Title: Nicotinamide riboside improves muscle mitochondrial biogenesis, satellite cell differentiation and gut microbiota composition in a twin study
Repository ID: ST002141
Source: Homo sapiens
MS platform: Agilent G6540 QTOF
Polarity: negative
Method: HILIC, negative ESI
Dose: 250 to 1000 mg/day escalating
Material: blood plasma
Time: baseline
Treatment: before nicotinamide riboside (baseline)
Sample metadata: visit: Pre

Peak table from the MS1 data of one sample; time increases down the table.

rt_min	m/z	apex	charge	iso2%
3.78	555.000	1.2e3	-	-
3.78	480.996	1.0e3	-	-
3.78	410.995	9.9e2	-	-
3.78	528.999	9.5e2	-	-
3.78	524.996	9.4e2	-	-
3.78	677.003	9.3e2	-	-
3.78	650.997	9.0e2	-	-
3.78	533.002	8.6e2	-	-
3.79	695.000	1.1e3	-	-
3.79	657.000	1.0e3	-	-
3.79	693.005	9.5e2	-	-
3.79	544.991	9.3e2	-	-
3.79	466.995	9.3e2	-	-
3.79	715.002	8.6e2	-	-
3.79	627.004	8.4e2	-	-
3.80	548.997	1.3e3	-	-
3.80	633.000	1.1e3	-	-
3.80	665.001	1.1e3	-	-
3.80	711.001	1.0e3	-	-
3.80	602.998	9.8e2	-	-
3.80	354.993	9.7e2	-	-
3.80	614.993	8.9e2	-	-
3.81	526.992	1.2e3	-	-
3.81	480.991	1.2e3	-	-
3.81	344.985	1.1e3	-	-
3.81	508.991	1.1e3	-	-
3.81	558.993	1.0e3	-	-
3.81	659.005	9.3e2	-	-
3.81	352.998	8.6e2	-	-
3.81	711.007	8.4e2	-	-
3.82	851.009	9.8e2	-	-
3.82	653.001	9.7e2	-	-
3.82	622.998	9.2e2	-	-
3.82	280.989	8.5e2	-	-
3.83	394.983	1.3e3	-	-
3.83	400.994	1.2e3	-	-
3.83	386.995	1.2e3	-	-
3.83	534.996	1.0e3	-	-
3.83	773.005	1.0e3	-	-
3.83	744.998	9.5e2	-	-
3.83	616.996	9.2e2	-	-
3.84	440.998	1.1e3	-	-
3.84	424.990	1.0e3	-	-
3.84	462.999	1.0e3	-	-
3.84	683.003	9.5e2	-	-
3.84	574.995	9.4e2	-	-
3.84	487.004	8.5e2	-	-
3.85	428.993	1.2e3	-	-
3.85	448.998	1.2e3	-	-
3.85	236.980	1.2e3	-	-
3.85	322.993	1.1e3	-	-
3.85	218.989	1.1e3	-	-
3.85	380.994	1.1e3	-	-
3.85	258.999	1.0e3	-	-
3.85	346.997	9.9e2	-	-
3.85	362.988	9.4e2	-	-
3.86	669.002	1.0e3	-	-
3.86	658.994	9.0e2	-	-
3.86	642.998	8.6e2	-	-
3.87	256.987	1.2e3	-	-
3.87	746.997	9.5e2	-	-
3.87	403.004	8.4e2	-	-
3.88	551.001	1.2e3	-	-
3.88	399.000	1.1e3	-	-
3.88	490.996	1.1e3	-	-
3.88	432.998	1.1e3	-	-
3.88	638.994	9.7e2	-	-
3.88	515.000	9.7e2	-	-
3.88	779.013	9.7e2	-	-
3.88	252.992	9.5e2	-	-
3.88	780.998	9.4e2	-	-
3.89	440.994	1.3e3	-	-
3.89	250.993	9.7e2	-	-
3.89	280.986	9.5e2	-	-
3.89	404.996	9.3e2	-	-
3.89	817.011	8.8e2	-	-
3.90	482.997	1.3e3	-	-
3.90	344.985	1.3e3	-	-
3.90	601.005	9.5e2	-	-
3.90	402.996	9.2e2	-	-
3.90	554.996	9.1e2	-	-
3.91	452.996	1.3e3	-	-
3.91	302.989	1.1e3	-	-
3.91	442.996	1.1e3	-	-
3.91	230.989	9.9e2	-	-
3.91	542.998	9.7e2	-	-
3.91	510.993	8.7e2	-	-
3.91	662.999	8.5e2	-	-
3.92	348.994	1.1e3	-	-
3.92	226.995	9.1e2	-	-
3.92	697.006	9.0e2	-	-
3.92	312.990	8.8e2	-	-
3.93	550.996	1.3e3	-	-
3.93	458.993	1.2e3	-	-
3.93	300.993	1.2e3	-	-
3.93	488.997	1.2e3	-	-
3.93	474.993	1.1e3	-	-
3.93	388.997	1.1e3	-	-
3.93	414.997	1.1e3	-	-
3.93	584.998	1.0e3	-	-
3.93	417.000	9.8e2	-	-
3.93	767.007	9.2e2	-	-
3.93	973.012	8.3e2	-	-
3.94	506.992	9.9e2	-	-
3.94	699.002	9.7e2	-	-
3.94	620.993	9.3e2	-	-
3.94	665.005	8.6e2	-	-
3.95	370.994	1.3e3	-	-
3.95	745.000	1.1e3	-	-
3.95	544.997	1.1e3	-	-
3.95	386.986	1.0e3	-	-
3.95	536.995	1.0e3	-	-
3.95	588.996	1.0e3	-	-
3.95	538.995	9.7e2	-	-
3.95	402.988	9.5e2	-	-
3.95	779.000	8.5e2	-	-
3.95	492.999	8.5e2	-	-
3.95	644.988	8.3e2	-	-
3.96	432.994	1.3e3	-	-
3.96	418.997	1.2e3	-	-
3.96	470.997	1.2e3	-	-
3.96	392.990	1.1e3	-	-
3.96	562.998	1.0e3	-	-
3.96	797.000	8.9e2	-	-
3.96	885.004	8.5e2	-	-
3.97	338.991	1.2e3	-	-
3.97	583.000	1.1e3	-	-
3.97	262.994	1.1e3	-	-
3.97	360.993	9.7e2	-	-
3.98	609.002	1.2e3	-	-
3.98	687.005	9.6e2	-	-
3.98	607.000	9.3e2	-	-
3.98	827.008	8.5e2	-	-
3.98	813.005	8.4e2	-	-
3.99	386.993	1.2e3	-	-
3.99	508.992	1.1e3	-	-
3.99	334.994	1.1e3	-	-
3.99	624.997	9.3e2	-	-
3.99	296.995	8.8e2	-	-
4.00	314.995	1.2e3	-	-
4.00	564.998	1.2e3	-	-
4.00	542.998	1.2e3	-	-
4.00	382.995	1.0e3	-	-
4.00	546.993	1.0e3	-	-
4.01	533.001	9.1e2	-	-
4.01	670.998	8.9e2	-	-
4.02	511.001	1.1e3	-	-
4.02	372.994	9.9e2	-	-
4.02	743.004	9.4e2	-	-
4.02	863.007	9.1e2	1	107
4.02	761.004	8.7e2	-	-
4.03	456.993	1.3e3	-	-
4.03	638.991	1.2e3	-	-
4.03	600.995	1.2e3	-	-
4.03	426.992	1.1e3	-	-
4.03	404.992	1.0e3	-	-
4.03	442.992	1.0e3	-	-
4.03	462.995	1.0e3	-	-
4.03	730.999	9.7e2	-	-
4.03	503.001	9.5e2	-	-
4.03	733.002	9.4e2	-	-
4.03	292.984	9.2e2	-	-
4.03	889.001	8.9e2	-	-
4.03	801.000	8.6e2	-	-
4.03	875.006	8.4e2	-	-
4.04	518.996	1.3e3	-	-
4.04	428.995	1.2e3	-	-
4.04	650.999	1.1e3	-	-
4.04	274.993	1.1e3	-	-
4.04	647.003	1.1e3	-	-
4.04	775.003	1.0e3	-	-
4.04	506.997	1.0e3	-	-
4.04	230.987	1.0e3	-	-
4.04	657.005	9.0e2	-	-
4.04	362.995	8.9e2	-	-
4.05	658.999	1.2e3	-	-
4.05	468.995	1.1e3	-	-
4.05	402.997	1.1e3	-	-
4.05	603.000	1.1e3	-	-
4.05	384.995	1.0e3	-	-
4.05	577.002	1.0e3	-	-
4.05	496.999	1.0e3	-	-
4.05	667.000	1.0e3	-	-
4.05	795.001	9.9e2	-	-
4.05	418.991	9.7e2	-	-
4.05	528.992	9.7e2	-	-
4.05	552.990	8.8e2	-	-
4.05	192.991	8.5e2	-	-
4.05	758.997	8.5e2	-	-
4.05	901.009	8.4e2	-	-
4.06	394.988	1.2e3	-	-
4.06	336.992	1.1e3	-	-
4.06	549.003	1.1e3	-	-
4.06	500.994	1.1e3	-	-
4.06	594.997	1.1e3	-	-
4.06	529.002	1.1e3	-	-
4.06	392.991	1.1e3	-	-
4.06	580.998	9.9e2	-	-
4.06	478.998	9.9e2	-	-
4.06	316.989	9.6e2	-	-
4.06	682.997	9.6e2	-	-
4.06	420.999	9.4e2	-	-
4.06	636.996	9.2e2	-	-
4.06	622.992	9.2e2	-	-
4.06	164.072	9.0e2	-	-
4.06	692.993	8.9e2	-	-
4.06	652.992	8.6e2	-	-
4.07	424.993	1.3e3	-	-
4.07	524.996	1.2e3	-	-
4.07	586.996	1.1e3	-	-
4.07	342.986	1.1e3	-	-
4.07	578.998	9.9e2	-	-
4.07	588.992	9.9e2	-	-
4.07	286.993	9.6e2	-	-
4.08	611.003	1.1e3	-	-
4.08	807.007	1.1e3	-	-
4.08	815.002	1.1e3	-	-
4.08	679.003	1.0e3	-	-
4.08	788.999	1.0e3	-	-
4.08	716.999	9.2e2	-	-
4.08	707.003	9.1e2	-	-
4.08	871.002	8.7e2	-	-
4.08	305.000	8.5e2	-	-
4.08	709.003	8.4e2	-	-
4.09	548.994	1.2e3	-	-
4.09	696.998	1.1e3	-	-
4.09	532.997	1.0e3	-	-
4.09	685.000	9.9e2	-	-
4.09	320.992	9.7e2	-	-
4.09	720.996	9.4e2	-	-
4.10	324.995	1.2e3	-	-
4.10	418.997	1.1e3	-	-
4.10	130.993	1.0e3	-	-
4.10	825.006	8.9e2	-	-
4.10	256.985	8.6e2	-	-
4.11	520.996	1.3e3	-	-
4.11	615.000	1.1e3	-	-
4.11	765.004	9.9e2	-	-
4.11	713.006	9.2e2	-	-
4.11	927.005	8.7e2	-	-
4.12	416.999	1.3e3	-	-
4.12	368.993	1.1e3	-	-
4.12	560.992	1.1e3	-	-
4.12	574.999	9.3e2	-	-
4.12	644.988	9.0e2	-	-
4.12	259.002	9.0e2	-	-
4.13	744.995	1.0e3	-	-
4.13	631.000	1.0e3	-	-
4.13	861.007	9.1e2	-	-
4.14	540.992	1.3e3	-	-
4.14	406.999	1.2e3	-	-
4.14	382.997	1.2e3	-	-
4.14	547.002	1.1e3	-	-
4.14	500.999	1.1e3	-	-
4.14	430.996	1.1e3	-	-
4.14	669.000	1.0e3	-	-
4.14	620.999	1.0e3	-	-
4.14	705.001	9.3e2	-	-
4.14	322.996	9.1e2	-	-
4.14	691.000	9.1e2	-	-
4.14	493.001	8.9e2	-	-
4.14	841.000	8.6e2	-	-
4.14	775.005	8.4e2	-	-
4.15	444.991	1.2e3	-	-
4.15	635.000	1.2e3	-	-
4.15	498.997	1.2e3	-	-
4.15	400.995	1.2e3	-	-
4.15	342.991	1.0e3	-	-
4.15	604.998	9.6e2	-	-
4.15	865.001	9.3e2	-	-
4.15	963.007	8.7e2	-	-
4.16	458.995	1.3e3	-	-
4.16	729.003	1.2e3	-	-
4.16	474.995	1.2e3	-	-
4.16	652.999	1.1e3	-	-
4.16	537.001	1.1e3	-	-
4.16	170.944	1.1e3	-	-
4.16	180.990	1.0e3	-	-
4.16	662.998	1.0e3	-	-
4.16	749.004	1.0e3	-	-
4.16	296.996	1.0e3	-	-
4.16	727.000	9.3e2	-	-
4.16	469.000	9.2e2	-	-
4.16	665.010	9.0e2	-	-
4.16	643.008	8.9e2	-	-
4.16	811.003	8.9e2	-	-
4.16	332.993	8.8e2	-	-
4.16	779.004	8.7e2	-	-
4.16	292.990	8.6e2	-	-
4.17	452.993	1.3e3	-	-
4.17	655.000	1.2e3	-	-
4.17	719.002	1.1e3	-	-
4.17	436.997	1.1e3	-	-
4.17	513.002	1.1e3	-	-
4.17	510.999	9.8e2	-	-
4.17	819.007	9.5e2	-	-
4.17	336.988	9.3e2	-	-
4.17	833.007	9.2e2	-	-
4.17	666.990	9.0e2	-	-
4.17	769.009	8.9e2	-	-
4.17	298.998	8.7e2	-	-
4.17	777.003	8.3e2	-	-
4.18	504.997	1.2e3	-	-
4.18	515.000	1.1e3	-	-
4.18	627.002	1.1e3	-	-
4.18	354.992	1.0e3	-	-
4.18	590.996	1.0e3	-	-
4.18	709.007	9.4e2	-	-
4.18	312.993	9.0e2	-	-
4.18	553.001	8.7e2	-	-
4.18	563.002	8.4e2	-	-
4.19	396.996	1.3e3	-	-
4.19	763.006	1.2e3	-	-
4.19	458.990	1.1e3	-	-
4.19	446.994	1.1e3	-	-
4.19	362.992	1.1e3	-	-
4.19	480.999	1.1e3	-	-
4.19	594.991	1.1e3	-	-
4.19	258.999	1.1e3	-	-
4.19	773.004	1.1e3	-	-
4.19	534.996	1.0e3	-	-
4.19	368.990	1.0e3	-	-
4.19	608.996	1.0e3	-	-
4.19	476.993	1.0e3	-	-
4.19	623.002	9.3e2	-	-
4.19	685.000	9.1e2	-	-
4.19	783.006	8.8e2	-	-
4.19	640.994	8.8e2	-	-
4.19	803.002	8.5e2	-	-
4.21	390.997	1.3e3	-	-
4.21	218.989	1.2e3	-	-
4.21	494.994	1.1e3	-	-
4.21	376.990	1.1e3	-	-
4.21	625.002	1.0e3	-	-
4.21	612.999	9.9e2	-	-
4.21	529.001	9.9e2	-	-
4.21	274.995	9.8e2	-	-
4.21	546.998	9.8e2	-	-
4.21	348.993	9.7e2	-	-
4.21	799.007	9.6e2	-	-
4.21	925.009	9.4e2	-	-
4.21	710.998	9.2e2	-	-
4.21	579.002	9.2e2	-	-
4.21	829.010	8.6e2	-	-
4.21	815.004	8.3e2	-	-
4.22	454.996	1.2e3	-	-
4.22	470.994	1.1e3	-	-
4.22	370.995	1.1e3	-	-
4.22	598.999	1.1e3	-	-
4.22	619.005	1.1e3	-	-
4.22	587.003	1.0e3	-	-
4.22	550.993	1.0e3	-	-
4.22	787.003	1.0e3	-	-
4.22	759.009	1.0e3	-	-
4.22	320.996	8.7e2	-	-
4.22	282.995	8.6e2	-	-
4.23	681.002	1.1e3	-	-
4.23	506.996	1.1e3	-	-
4.23	544.995	1.1e3	-	-
4.23	644.997	1.0e3	-	-
4.23	642.998	1.0e3	-	-
4.23	424.994	8.8e2	-	-
4.23	687.006	8.7e2	-	-
4.23	935.013	8.5e2	-	-
4.23	839.005	8.3e2	-	-
4.24	230.988	1.3e3	-	-
4.24	300.996	1.2e3	-	-
4.24	556.999	1.1e3	-	-
4.24	298.995	1.1e3	-	-
4.24	793.001	1.0e3	-	-
4.24	672.998	1.0e3	-	-
4.24	262.993	9.3e2	-	-
4.24	831.001	8.4e2	-	-
4.25	466.997	1.1e3	-	-
4.25	530.996	1.0e3	-	-
4.25	699.003	1.0e3	-	-
4.25	568.994	9.4e2	-	-
4.25	693.001	8.9e2	-	-
4.25	118.993	8.8e2	-	-
4.26	414.995	1.0e3	-	-
4.26	682.997	1.0e3	-	-
4.26	422.996	1.0e3	-	-
4.26	731.007	1.0e3	-	-
4.26	502.995	9.9e2	-	-
4.26	444.989	9.8e2	-	-
4.26	398.998	9.4e2	-	-
4.27	737.001	1.2e3	-	-
4.27	492.994	1.1e3	-	-
4.27	494.997	1.1e3	-	-
4.27	751.005	9.7e2	-	-
4.27	616.995	9.2e2	-	-
4.27	694.985	8.8e2	-	-
4.28	789.004	1.1e3	-	-
4.28	420.999	8.6e2	-	-
4.28	639.006	8.5e2	-	-
4.28	809.005	8.4e2	-	-
4.29	572.994	1.2e3	-	-
4.29	619.002	1.1e3	-	-
4.29	380.992	1.0e3	-	-
4.29	704.993	9.4e2	-	-
